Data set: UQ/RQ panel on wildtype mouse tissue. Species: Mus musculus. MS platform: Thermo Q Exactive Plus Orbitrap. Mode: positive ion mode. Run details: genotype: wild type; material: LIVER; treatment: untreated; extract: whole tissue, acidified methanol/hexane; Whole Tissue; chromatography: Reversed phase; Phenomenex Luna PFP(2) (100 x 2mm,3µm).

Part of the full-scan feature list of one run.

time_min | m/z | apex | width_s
9.75 | 762.498 | 1.8e5 | 3
9.75 | 835.454 | 1.3e5 | 3
9.75 | 794.994 | 1.1e5 | 4
9.75 | 851.455 | 1.0e5 | 3
9.75 | 833.442 | 9.2e4 | 2
9.75 | 771.587 | 8.9e4 | 4
9.75 | 854.965 | 8.9e4 | 3
9.75 | 811.463 | 8.3e4 | 2
9.75 | 844.439 | 8.0e4 | 4
9.75 | 877.463 | 7.7e4 | 4
9.75 | 757.560 | 7.3e4 | 7
9.75 | 900.458 | 6.9e4 | 2
9.75 | 789.010 | 6.8e4 | 6
9.75 | 979.368 | 6.7e4 | 3
9.75 | 882.448 | 6.4e4 | 2
9.75 | 875.946 | 6.3e4 | 1
9.75 | 915.426 | 6.2e4 | 3
9.75 | 863.958 | 6.0e4 | 2
9.75 | 778.534 | 5.6e4 | 2
9.75 | 902.388 | 5.6e4 | 1
9.75 | 888.434 | 5.6e4 | 2
9.75 | 813.485 | 5.3e4 | 1
9.75 | 857.416 | 6.2e5 | 9
9.75 | 859.432 | 5.7e5 | 5
9.75 | 805.990 | 2.5e5 | 4
9.75 | 865.458 | 1.7e5 | 4
9.75 | 854.435 | 1.6e5 | 1
9.75 | 883.432 | 1.5e5 | 3
9.75 | 849.951 | 9.6e4 | 3
9.75 | 837.943 | 8.8e4 | 3
9.75 | 831.437 | 7.4e4 | 2
9.75 | 874.460 | 7.2e4 | 2
9.75 | 601.521 | 6.7e4 | 2
9.75 | 928.420 | 5.9e4 | 2
9.75 | 917.453 | 5.7e4 | 2
9.75 | 783.997 | 4.2e5 | 4
9.75 | 811.605 | 3.9e5 | 8
9.75 | 802.472 | 2.3e5 | 6
9.75 | 885.439 | 1.8e5 | 3
9.75 | 838.423 | 1.1e5 | 1
